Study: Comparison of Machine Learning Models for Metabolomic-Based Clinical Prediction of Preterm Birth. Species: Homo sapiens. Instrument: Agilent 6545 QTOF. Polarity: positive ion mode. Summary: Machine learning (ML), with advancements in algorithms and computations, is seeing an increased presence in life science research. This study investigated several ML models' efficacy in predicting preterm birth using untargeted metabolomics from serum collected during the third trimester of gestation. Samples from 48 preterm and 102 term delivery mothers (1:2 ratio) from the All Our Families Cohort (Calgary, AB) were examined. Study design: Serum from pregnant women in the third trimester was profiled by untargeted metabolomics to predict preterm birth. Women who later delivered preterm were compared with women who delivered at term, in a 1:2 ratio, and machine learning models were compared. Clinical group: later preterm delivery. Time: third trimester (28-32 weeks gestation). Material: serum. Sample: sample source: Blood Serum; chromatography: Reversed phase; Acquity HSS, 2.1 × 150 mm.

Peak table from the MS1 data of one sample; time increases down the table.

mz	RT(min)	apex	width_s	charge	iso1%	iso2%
395.202	8.62	1.2e3	4	-	-	-
347.181	8.62	7.4e3	4	1	18	-
308.124	8.62	5.3e3	3	1	17	-
286.143	8.62	2.8e3	4	1	19	-
209.117	8.62	9.1e2	4	-	-	-
563.338	8.62	9.0e2	10	-	-	-
195.583	8.63	1.8e3	4	2	27	-
277.140	8.63	1.3e3	5	-	-	-
355.147	8.63	1.0e3	4	-	-	-
186.956	8.63	1.6e3	85	-	-	-
305.171	8.63	1.4e3	9	-	-	-
379.207	8.63	1.2e3	4	-	-	-
467.223	8.64	1.0e3	9	-	-	-
237.145	8.64	9.6e2	4	-	-	-
349.197	8.64	8.8e2	16	-	-	-
327.006	8.65	2.3e3	5	-	-	-
252.122	8.65	2.2e3	4	1	21	-
593.869	8.65	1.0e3	10	-	-	-
258.278	8.65	9.3e2	5	-	-	-
273.145	8.65	6.4e3	3	1	16	-
571.354	8.65	1.8e3	10	-	-	-
519.312	8.65	1.1e3	9	-	-	-
165.572	8.65	9.5e2	4	-	-	-
317.135	8.66	6.9e3	3	1	15	-
348.988	8.66	4.7e3	4	1	7	97
251.163	8.66	4.3e3	3	1	16	-
447.273	8.66	1.9e3	14	2	46	-
352.983	8.66	1.3e3	3	-	-	-
411.197	8.66	1.2e3	4	1	23	-
119.086	8.66	9.0e2	4	-	-	-
289.176	8.67	2.5e3	3	1	18	-
239.124	8.67	2.4e3	3	1	13	-
329.003	8.67	1.8e3	5	-	-	-
98.984	8.67	1.8e3	5	-	-	-
469.286	8.67	1.6e3	13	2	46	-
135.080	8.67	1.5e3	4	-	-	-
444.795	8.67	1.1e3	15	-	-	-
373.254	8.67	5.7e3	5	1	16	-
417.223	8.67	1.9e3	3	1	23	-
212.201	8.67	1.0e3	4	-	-	-
407.202	8.68	3.4e3	6	1	19	-
571.856	8.68	9.9e2	12	-	-	-
339.213	8.68	2.8e3	4	-	-	-
255.194	8.69	1.3e3	5	-	-	-
425.762	8.69	1.1e3	12	-	-	-
237.184	8.69	9.9e2	5	-	-	-
327.155	8.69	1.7e3	5	1	18	-
373.152	8.69	1.5e3	4	-	-	-
184.591	8.70	4.0e3	3	2	20	-
345.202	8.70	3.6e3	5	1	21	-
271.189	8.70	5.3e3	4	1	16	-
164.077	8.70	3.0e3	4	2	17	-
371.325	8.71	2.5e3	3	1	20	-
241.074	8.71	1.2e3	4	-	-	-
422.783	8.71	1.2e3	12	-	-	-
445.205	8.72	1.9e3	4	-	-	-
220.619	8.72	1.1e3	4	2	36	-
185.116	8.72	1.0e3	4	-	-	-
125.096	8.72	9.1e2	4	-	-	-
399.213	8.72	1.5e3	4	1	22	-
549.843	8.72	1.0e3	10	-	-	-
743.489	8.73	1.1e3	3	1	39	-
265.140	8.73	2.2e3	4	-	-	-
475.286	8.73	1.2e3	7	-	-	-
527.328	8.74	1.5e3	12	2	57	-
186.185	8.74	1.1e3	6	-	-	-
221.151	8.75	6.3e3	7	-	-	-
363.176	8.75	1.9e3	5	1	22	-
315.155	8.75	1.1e3	4	-	-	-
403.247	8.76	2.8e3	14	-	-	-
235.166	8.76	2.3e3	7	-	-	-
379.171	8.77	1.5e3	4	-	-	-
309.159	8.77	6.4e3	3	1	18	-
237.145	8.78	1.2e3	7	-	-	-
555.313	8.78	9.5e2	3	-	-	-
279.155	8.78	1.4e3	14	-	-	-
403.749	8.78	1.1e3	13	2	48	-
400.769	8.79	1.1e3	11	-	-	-
381.234	8.79	3.0e3	12	2	35	-
323.180	8.79	1.0e3	13	-	-	-
412.320	8.80	4.2e3	5	1	21	-
739.479	8.80	2.1e3	12	-	-	-
370.231	8.80	1.2e3	4	-	-	-
468.306	8.81	2.3e3	3	1	29	-
224.603	8.81	1.4e3	4	2	39	-
351.214	8.81	1.3e3	4	1	23	-
407.182	8.81	1.3e3	4	1	23	-
398.240	8.81	1.1e3	3	1	32	-
490.289	8.81	9.6e2	4	-	-	-
386.252	8.82	2.2e3	4	1	24	-
759.427	8.82	1.2e3	3	1	43	-
283.129	8.83	3.7e3	4	1	13	-
695.453	8.84	4.0e3	12	1	35	-
163.585	8.84	2.5e3	4	2	28	-
431.261	8.84	2.4e3	4	-	-	-
235.109	8.84	1.3e3	3	2	27	-
690.497	8.84	9.9e2	13	1	37	-
777.393	8.85	2.5e3	4	1	36	-
335.145	8.85	1.1e3	12	-	-	-
331.141	8.85	1.0e3	4	-	-	-
172.169	8.85	2.6e3	3	1	14	-
233.587	8.85	1.9e3	4	2	24	-
404.218	8.85	1.4e3	3	1	24	-
254.100	8.85	1.2e3	4	2	27	-
483.302	8.85	9.9e2	11	2	61	-
160.562	8.86	1.8e3	4	2	20	-
317.231	8.86	1.1e3	4	-	-	-
299.220	8.86	1.3e3	4	-	-	-
651.427	8.89	6.4e3	11	-	-	-
646.471	8.89	1.4e3	12	1	37	-
564.346	8.89	1.1e3	13	-	-	-
324.148	8.90	2.8e3	8	-	-	-
652.430	8.90	1.8e3	11	1	20	-
369.226	8.92	5.9e3	5	-	-	-
115.963	8.92	1.1e3	104	-	-	-
294.206	8.93	1.4e3	3	-	-	-
409.216	8.93	9.8e2	4	-	-	-
359.219	8.93	1.8e3	5	-	-	-
247.129	8.93	1.2e3	4	-	-	-
363.213	8.93	1.2e3	5	-	-	-
251.197	8.93	9.4e2	6	-	-	-
483.254	8.94	2.3e3	3	1	22	-
285.106	8.94	2.2e3	2	1	16	-
305.171	8.94	1.7e3	4	1	18	-
257.120	8.94	1.4e3	8	-	-	-
423.234	8.94	1.0e3	3	-	-	-
411.203	8.94	5.3e3	3	1	19	-
289.138	8.94	4.6e3	3	1	15	-
267.156	8.94	2.5e3	4	-	-	-
529.335	8.94	1.1e3	3	-	-	-
299.104	8.94	8.8e2	4	-	-	-
519.252	8.95	3.8e3	3	1	23	-
299.080	8.95	2.7e3	5	1	16	-
278.208	8.95	2.6e3	6	1	18	-
226.951	8.95	2.4e3	2	-	-	-
238.110	8.95	2.2e3	3	-	-	-
602.445	8.95	2.0e3	11	1	31	-
271.086	8.95	1.8e3	5	-	-	-
197.085	8.95	1.7e3	4	-	-	-
297.109	8.95	1.6e3	4	-	-	-
244.128	8.95	1.5e3	5	-	-	-
203.101	8.95	1.2e3	3	-	-	-
567.312	8.95	1.1e3	4	1	29	-
265.140	8.95	9.5e2	4	-	-	-
353.132	8.95	9.4e2	2	-	-	-
380.254	8.95	9.4e2	6	-	-	-
327.192	8.95	2.2e3	6	1	20	-
331.150	8.95	2.1e3	3	1	21	-
90.976	8.95	1.4e3	3	-	-	-
520.822	8.95	1.0e3	14	-	-	-
303.119	8.95	1.0e3	4	-	-	-
415.151	8.95	9.3e2	13	-	-	-
539.855	8.95	8.9e2	15	2	59	-
447.195	8.96	4.5e3	2	1	20	-
426.253	8.96	1.3e3	4	-	-	-
357.202	8.96	1.2e3	4	1	27	-
235.167	8.96	4.5e3	5	1	13	-
353.191	8.96	2.6e3	5	-	-	-
403.237	8.96	1.3e3	4	1	26	-
257.174	8.96	1.0e3	4	-	-	-
297.145	8.97	6.8e3	3	1	14	-
420.257	8.97	6.0e3	3	1	20	-
492.314	8.97	2.8e3	5	1	24	-
319.150	8.97	1.7e3	3	-	-	-
457.278	8.97	1.6e3	7	-	-	-
465.244	8.97	1.3e3	3	1	22	-
465.207	8.97	1.1e3	6	1	32	-
191.179	8.98	1.6e3	4	-	-	-
221.093	8.98	1.1e3	3	-	-	-
209.190	8.98	4.0e3	4	1	15	-
518.326	8.98	1.8e3	4	-	-	-
274.179	8.99	9.4e2	4	-	-	-
119.085	9.00	5.1e3	4	1	12	-
281.137	9.00	1.6e3	4	-	-	-
91.054	9.00	1.5e3	4	-	-	-
460.268	9.00	5.7e3	4	1	26	-
253.631	9.00	4.7e3	4	-	-	-
846.440	9.00	2.6e3	3	1	48	13
234.148	9.00	2.0e3	4	-	-	-
135.080	9.00	1.5e3	4	-	-	-
622.388	9.00	9.7e2	14	2	65	-
227.083	9.01	3.1e3	4	2	21	-
498.306	9.01	3.0e3	14	-	-	-
520.321	9.01	2.2e3	12	-	-	-
107.085	9.01	8.7e2	4	-	-	-
517.842	9.01	1.3e3	12	-	-	-
247.595	9.01	1.2e3	4	-	-	-
867.370	9.01	9.0e2	3	1	53	-
469.239	9.02	1.9e3	4	1	22	-
254.133	9.02	1.1e3	5	-	-	-
496.331	9.02	1.0e3	13	2	30	-
285.203	9.02	1.5e3	4	-	-	-
600.375	9.03	1.1e3	10	2	59	-
393.221	9.04	5.4e3	5	1	17	-
558.419	9.04	2.4e3	10	-	-	-
303.119	9.04	9.7e2	4	-	-	-
204.090	9.04	8.7e2	3	-	-	-
186.185	9.04	5.6e3	4	1	12	-
529.336	9.04	1.8e3	3	-	-	-
495.829	9.04	1.7e3	11	-	-	-
293.150	9.04	1.4e3	4	2	39	-
369.226	9.05	6.8e3	3	1	18	6
224.604	9.05	1.5e3	4	-	-	-
424.340	9.05	1.3e3	4	1	28	-
439.267	9.05	8.8e2	4	-	-	-
265.178	9.05	1.4e3	4	1	21	-
498.809	9.05	1.4e3	12	-	-	-
310.234	9.05	1.2e3	3	-	-	-
177.146	9.06	1.2e3	4	-	-	-
331.150	9.06	4.0e3	3	1	15	-
287.160	9.06	1.5e3	4	1	20	-
476.294	9.07	4.0e3	13	2	47	-
212.200	9.07	1.7e3	4	1	22	-
239.161	9.07	1.7e3	4	-	-	-
247.166	9.07	1.9e3	5	1	18	-
224.142	9.07	1.1e3	4	-	-	-
379.171	9.07	9.4e2	5	-	-	-
314.171	9.07	9.0e2	6	-	-	-
473.817	9.08	2.1e3	12	1	23	-
121.089	9.09	1.4e3	6	-	-	-
198.185	9.10	5.7e3	3	1	15	-
220.167	9.10	2.3e3	4	-	-	-
578.361	9.10	1.0e3	12	2	60	-
454.783	9.11	2.1e3	13	-	-	-
219.137	9.11	9.6e2	6	-	-	-
190.159	9.11	7.3e3	6	1	13	-
474.318	9.11	9.9e2	15	-	-	-
520.351	9.12	2.8e3	11	1	18	-
514.393	9.12	2.6e3	10	1	24	-
451.803	9.12	2.5e3	13	2	50	-
274.179	9.12	2.6e3	4	1	23	-
122.096	9.12	2.1e3	7	-	-	-
335.181	9.13	1.6e3	5	-	-	-
335.218	9.13	1.2e3	10	-	-	-
454.281	9.14	4.6e3	12	-	-	-
307.223	9.14	2.2e3	6	1	22	-
516.304	9.14	9.4e2	5	-	-	-
494.322	9.15	2.7e3	4	1	27	-
556.349	9.15	9.7e2	9	2	52	-
540.304	9.15	5.1e3	4	1	25	-
497.271	9.15	4.2e3	4	-	-	-
429.790	9.15	2.6e3	12	-	-	-
279.192	9.15	1.8e3	9	-	-	-
123.091	9.16	1.7e3	101	-	-	-
278.639	9.16	3.7e3	4	-	-	-
432.268	9.17	5.8e3	13	2	40	-
303.192	9.17	4.2e3	4	1	16	-
425.213	9.17	4.5e3	4	1	23	-
335.160	9.18	3.9e3	4	1	22	-
275.161	9.18	1.1e3	5	-	-	-
430.292	9.18	1.1e3	12	2	37	-
637.393	9.18	9.9e2	12	1	35	-
615.380	9.19	1.4e3	12	2	65	-
409.182	9.19	1.3e3	9	-	-	-
259.166	9.19	1.1e3	10	-	-	-
564.304	9.20	3.2e3	4	1	26	-
423.233	9.20	1.5e3	6	1	25	-
290.638	9.20	2.5e3	3	2	30	-
470.367	9.20	2.0e3	10	1	25	-
327.212	9.20	1.2e3	5	-	-	-
512.216	9.21	1.6e3	3	1	23	-
841.547	9.21	1.1e3	11	-	-	-
495.189	9.21	2.1e3	3	1	26	-
324.142	9.21	1.2e3	4	-	-	-
365.171	9.21	1.1e3	5	-	-	-
498.190	9.22	1.3e3	4	-	-	-
191.179	9.22	1.3e3	5	-	-	-
427.268	9.22	6.9e3	3	1	19	5
462.305	9.22	6.1e3	3	1	23	-
235.166	9.22	5.3e3	5	-	-	-
483.225	9.22	3.6e3	4	1	21	-
489.242	9.22	3.3e3	4	1	23	-
593.367	9.22	1.9e3	13	2	62	-
501.197	9.22	1.4e3	4	1	29	32
410.255	9.23	6.0e3	12	1	13	-
407.777	9.23	2.3e3	13	-	-	-
293.207	9.23	1.7e3	8	-	-	-
257.174	9.23	1.6e3	4	1	17	-
332.278	9.23	1.3e3	4	1	23	-
499.195	9.23	1.0e3	3	-	-	-
590.889	9.23	1.1e3	13	2	72	-
319.187	9.23	9.6e2	6	-	-	-
797.521	9.24	2.0e3	12	1	39	-
410.757	9.25	2.3e3	13	-	-	-
471.291	9.26	1.2e3	6	-	-	-
506.330	9.26	1.0e3	5	1	32	-
264.129	9.26	1.0e3	5	2	32	-
408.279	9.26	1.0e3	13	-	-	-
289.236	9.27	9.2e2	4	-	-	-
70.991	9.27	1.8e3	76	-	-	-
434.273	9.27	1.5e3	4	1	27	-
145.122	9.27	9.6e2	4	-	-	-
186.185	9.28	5.8e3	4	1	11	-
568.877	9.28	1.7e3	13	2	58	-
227.200	9.28	4.0e3	4	1	14	-
571.354	9.28	2.7e3	12	1	27	-
195.101	9.28	1.2e3	4	-	-	-
315.155	9.29	3.5e3	3	1	16	-
305.208	9.30	1.8e3	5	1	25	-
388.242	9.30	4.8e3	12	2	40	-
753.495	9.30	4.3e3	11	1	31	8
317.171	9.30	1.5e3	5	-	-	-
279.098	9.31	3.3e3	4	1	16	-
381.259	9.31	2.1e3	9	1	25	-
295.189	9.31	1.8e3	4	1	21	-
571.856	9.31	1.5e3	12	-	-	-
111.116	9.31	9.3e2	3	-	-	-
748.539	9.31	1.4e3	11	-	-	-
184.985	9.31	1.2e3	43	-	-	-
385.764	9.31	1.1e3	12	-	-	-
303.215	9.31	9.9e2	4	-	-	-
199.169	9.32	8.8e2	5	-	-	-
266.639	9.33	6.3e3	5	2	24	-
549.341	9.33	4.1e3	13	1	19	-
423.197	9.33	6.5e3	5	1	19	-
426.341	9.35	9.3e2	7	-	-	-
546.863	9.35	2.5e3	11	2	53	-
549.843	9.36	2.1e3	13	-	-	-
710.472	9.36	2.5e3	11	1	22	-
326.198	9.37	3.6e3	7	-	-	-
366.229	9.37	1.5e3	12	2	43	-
365.171	9.37	1.2e3	5	-	-	-
335.161	9.38	4.5e3	3	1	18	-
453.166	9.38	1.4e3	4	1	32	-
704.513	9.39	1.9e3	11	1	38	-
525.352	9.39	1.7e3	11	-	-	-
516.335	9.39	9.3e2	6	2	59	-
415.210	9.39	3.6e3	4	1	22	-
264.129	9.39	9.5e2	4	2	37	-
353.228	9.40	3.4e3	4	1	28	-
489.303	9.40	1.2e3	4	-	-	-
329.207	9.41	4.0e3	8	1	16	-
381.223	9.41	1.3e3	4	1	27	-
524.850	9.42	3.0e3	12	-	-	-
527.328	9.42	4.8e3	12	2	54	-
439.264	9.42	2.8e3	4	1	24	-
417.246	9.42	9.1e2	6	1	38	-
309.204	9.43	1.2e3	4	-	-	-
349.197	9.43	5.1e3	4	1	17	-
186.185	9.43	2.5e3	4	-	-	-
483.255	9.43	2.4e3	8	1	21	-
298.200	9.43	2.1e3	5	1	18	-
666.445	9.44	3.2e3	10	1	22	-
502.837	9.45	3.9e3	12	-	-	-
367.207	9.46	3.4e3	4	1	17	-
478.292	9.46	2.6e3	3	1	25	12
485.144	9.46	1.9e3	4	1	23	-
506.319	9.46	1.2e3	13	-	-	-
505.315	9.47	7.2e3	13	2	44	-
69.994	9.47	4.3e3	100	-	-	-
91.504	9.47	3.4e3	88	-	-	-
281.172	9.47	1.1e3	6	-	-	-
513.244	9.47	1.6e3	4	1	28	-
91.007	9.47	1.1e3	101	-	-	-
124.087	9.47	1.0e3	43	-	-	-
660.487	9.48	2.2e3	12	1	34	-
337.161	9.48	9.4e2	5	-	-	-
503.339	9.48	2.0e3	12	2	30	-
325.176	9.48	1.1e3	9	-	-	-
337.103	9.49	2.8e3	3	-	-	-
387.270	9.50	2.2e3	6	1	26	-
323.218	9.50	9.2e2	8	-	-	-
480.824	9.51	4.1e3	12	2	51	-
526.292	9.51	1.1e3	4	1	29	-
368.114	9.52	1.8e3	4	-	-	-
346.132	9.52	1.6e3	3	1	26	69
502.291	9.52	1.5e3	4	1	32	-
370.111	9.52	9.6e2	4	-	-	-
287.632	9.52	1.4e3	4	-	-	-
484.305	9.52	1.3e3	14	-	-	-
289.631	9.52	1.1e3	4	-	-	-
288.633	9.53	2.2e3	4	2	46	-
317.171	9.53	2.2e3	4	1	20	-
604.290	9.53	1.5e3	4	1	27	-
287.129	9.53	1.1e3	4	-	-	-
208.133	9.53	9.0e2	4	-	-	-
140.068	9.53	3.7e3	7	-	-	-
610.307	9.53	2.5e3	3	1	25	-
627.297	9.53	2.0e3	3	-	-	-
539.312	9.53	1.7e3	3	2	55	-
472.311	9.53	1.1e3	11	1	50	-
887.446	9.53	9.0e2	2	-	-	-
622.418	9.54	3.3e3	11	1	22	-
644.903	9.54	1.3e3	12	-	-	-
233.151	9.54	1.1e3	4	-	-	-
437.254	9.54	9.3e2	6	-	-	-
641.923	9.54	1.2e3	12	1	30	-
482.323	9.55	7.4e3	4	-	-	-
504.305	9.55	5.6e3	3	-	-	-
260.639	9.55	1.5e3	4	2	43	-
104.106	9.55	9.3e2	6	-	-	-
423.197	9.55	6.2e3	9	-	-	-
283.187	9.55	9.6e2	13	-	-	-
616.461	9.56	2.5e3	11	1	33	-
590.319	9.56	2.3e3	3	1	32	-
568.337	9.57	3.3e3	4	1	29	9
644.401	9.57	1.7e3	12	1	36	-
200.200	9.57	1.3e3	5	-	-	-
458.811	9.58	4.3e3	10	2	49	-
424.200	9.58	1.3e3	9	-	-	-
